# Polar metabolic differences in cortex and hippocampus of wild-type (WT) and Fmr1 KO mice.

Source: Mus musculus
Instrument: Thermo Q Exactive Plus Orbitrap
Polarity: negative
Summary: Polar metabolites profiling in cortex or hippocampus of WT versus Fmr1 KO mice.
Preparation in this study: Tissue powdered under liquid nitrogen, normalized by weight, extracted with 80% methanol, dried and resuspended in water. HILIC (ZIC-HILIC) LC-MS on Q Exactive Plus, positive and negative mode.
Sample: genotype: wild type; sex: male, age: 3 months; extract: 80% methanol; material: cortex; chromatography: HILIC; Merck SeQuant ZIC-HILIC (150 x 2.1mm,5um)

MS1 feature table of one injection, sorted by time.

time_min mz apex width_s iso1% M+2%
4.92 432.107 3.8e4 22 - -
4.92 443.075 3.5e4 22 - -
4.92 341.039 3.4e4 23 - -
4.92 386.121 3.3e4 22 - -
4.92 82.953 3.1e4 16 - -
4.94 196.028 2.6e5 19 - -
4.94 189.003 1.3e5 43 - -
4.94 163.039 1.1e5 19 - -
4.94 454.150 1.1e5 20 - -
4.94 200.056 9.6e4 22 - -
4.94 353.076 7.7e4 20 - -
4.94 179.016 6.7e4 4 - -
4.94 281.018 6.5e4 23 - -
4.94 111.015 6.4e4 9 - -
4.94 280.042 5.9e4 23 - -
4.94 175.012 5.4e4 20 - -
4.94 215.128 5.0e4 55 - -
4.94 152.034 4.4e4 27 - -
4.94 343.069 4.0e4 18 - -
4.94 167.017 3.9e4 6 - -
4.94 327.085 3.7e4 39 - -
4.94 583.270 3.0e4 33 32 -
4.99 422.088 1.7e5 19 15 -
4.99 162.957 4.2e4 120 - -
4.99 220.178 3.8e4 14 - -
4.99 161.008 3.2e4 52 - -
5.01 156.066 1.1e5 37 - -
5.01 150.022 7.1e4 25 - -
5.01 199.999 5.6e4 20 - -
5.01 122.032 3.1e4 40 - -
5.02 425.014 9.5e4 35 - -
5.04 145.051 3.2e5 6 - -
5.04 91.029 1.8e5 17 - -
5.04 89.020 1.7e5 4 - -
5.04 131.035 1.6e5 6 - -
5.04 118.040 1.3e5 12 - -
5.04 157.051 1.3e5 6 - -
5.04 133.051 1.1e5 6 - -
5.04 105.045 1.1e5 16 - -
5.04 122.035 1.1e5 10 - -
5.04 179.017 8.6e4 12 - -
5.04 124.050 8.6e4 10 - -
5.04 82.040 8.4e4 17 - -
5.04 245.078 8.2e4 21 14 -
5.04 279.068 7.6e4 10 11 -
5.04 114.018 4.7e4 9 - -
5.04 202.072 4.1e4 6 - -
5.04 201.077 4.0e4 23 - -
5.04 111.056 3.9e4 6 - -
5.04 173.092 3.6e4 59 - -
5.04 99.019 3.2e4 13 - -
5.04 423.065 6.5e4 12 14 -
5.06 401.083 2.1e5 13 - -
5.06 109.005 1.6e5 14 - -
5.06 178.024 8.0e4 22 - -
5.06 229.052 4.9e4 14 - -
5.08 340.084 1.9e5 15 - -
5.08 178.009 1.1e5 20 - -
5.08 333.094 6.6e4 13 - -
5.08 103.058 4.9e4 9 - -
5.08 113.054 4.3e4 7 - -
5.08 151.039 3.9e4 26 - -
5.08 417.057 3.8e4 13 - -
5.08 135.036 3.4e4 7 - -
5.08 147.029 3.3e4 9 - -
5.08 343.095 3.3e4 16 - -
5.09 436.072 3.1e4 17 - -
5.11 121.028 3.0e5 20 - -
5.11 129.018 1.9e5 66 - -
5.11 178.010 7.1e4 10 - -
5.11 100.039 4.4e4 36 - -
5.11 90.970 4.0e4 60 - -
5.11 402.086 3.5e4 13 - -
5.13 71.012 1.8e5 10 - -
5.13 148.051 1.4e5 14 - -
5.13 88.996 1.2e5 10 - -
5.13 437.068 1.0e5 17 19 -
5.13 131.035 9.9e4 4 - -
5.13 404.131 9.7e4 23 - -
5.13 201.057 7.6e4 22 - -
5.13 86.023 5.7e4 10 - -
5.13 113.034 4.2e4 30 - -
5.13 111.008 4.2e4 19 - -
5.13 151.050 3.5e4 38 - -
5.13 125.096 3.2e4 20 - -
5.16 143.107 3.1e5 46 - -
5.16 103.039 2.6e5 42 - -
5.16 89.031 2.3e5 6 - -
5.16 89.029 9.0e4 6 - -
5.16 226.083 4.4e4 20 - -
5.16 336.039 4.1e4 11 - -
5.16 161.064 3.5e4 23 - -
5.18 91.039 2.7e5 23 - -
5.18 140.071 3.9e4 56 - -
5.20 89.013 1.6e5 6 - -
5.20 350.109 1.2e5 35 - -
5.20 328.046 1.0e5 27 - -
5.20 135.024 6.8e4 7 - -
5.20 919.487 4.0e4 16 - -
5.20 331.008 3.6e4 16 - -
